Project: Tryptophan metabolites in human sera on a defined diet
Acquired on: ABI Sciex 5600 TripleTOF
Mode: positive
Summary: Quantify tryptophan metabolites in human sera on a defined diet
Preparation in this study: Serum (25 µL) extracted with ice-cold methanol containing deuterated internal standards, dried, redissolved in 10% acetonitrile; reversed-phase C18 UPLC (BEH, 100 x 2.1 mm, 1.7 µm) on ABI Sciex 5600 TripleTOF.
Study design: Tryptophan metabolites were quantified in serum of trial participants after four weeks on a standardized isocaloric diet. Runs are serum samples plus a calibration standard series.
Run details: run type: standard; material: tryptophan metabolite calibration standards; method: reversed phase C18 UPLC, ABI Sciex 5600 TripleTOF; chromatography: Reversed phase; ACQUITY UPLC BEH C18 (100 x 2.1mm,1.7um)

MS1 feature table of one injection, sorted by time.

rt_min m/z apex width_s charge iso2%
4.26 283.205 2.1e2 25 - -
4.26 258.128 2.0e2 32 - -
4.26 165.109 1.8e2 14 - -
4.26 196.934 1.7e2 14 - -
4.26 253.211 1.4e2 28 - -
4.26 147.966 1.4e2 12 - -
4.26 179.006 1.4e2 9 - -
4.26 152.086 1.3e2 21 - -
4.26 179.126 1.3e2 71 - -
4.26 112.087 1.0e2 18 - -
4.26 216.150 1.0e2 12 - -
4.26 130.020 8.8e1 23 - -
4.26 178.141 8.1e1 34 - -
4.26 237.965 7.3e1 18 - -
4.26 143.005 7.3e1 30 - -
4.26 105.944 6.9e1 41 - -
4.26 234.888 6.7e1 16 - -
4.26 188.077 6.5e1 14 - -
4.30 260.966 8.3e1 16 - -
4.30 187.978 6.8e1 16 - -
4.30 207.197 6.1e1 16 - -
4.33 234.010 2.2e2 28 - -
4.33 145.063 2.0e2 53 - -
4.33 383.343 1.9e2 11 - -
4.33 163.091 1.6e2 32 - -
4.33 341.136 1.4e2 34 - -
4.33 156.119 1.2e2 44 - -
4.33 359.342 1.2e2 14 - -
4.33 197.101 1.1e2 9 - -
4.33 160.113 9.9e1 25 - -
4.33 356.116 8.9e1 18 - -
4.33 175.057 8.2e1 46 - -
4.33 445.180 8.2e1 21 - -
4.33 194.103 8.0e1 21 - -
4.33 171.167 8.0e1 23 - -
4.33 192.968 7.9e1 21 - -
4.33 260.893 7.5e1 14 - -
4.33 129.966 6.8e1 25 - -
4.33 180.084 6.3e1 21 - -
4.33 242.286 5.3e1 14 - -
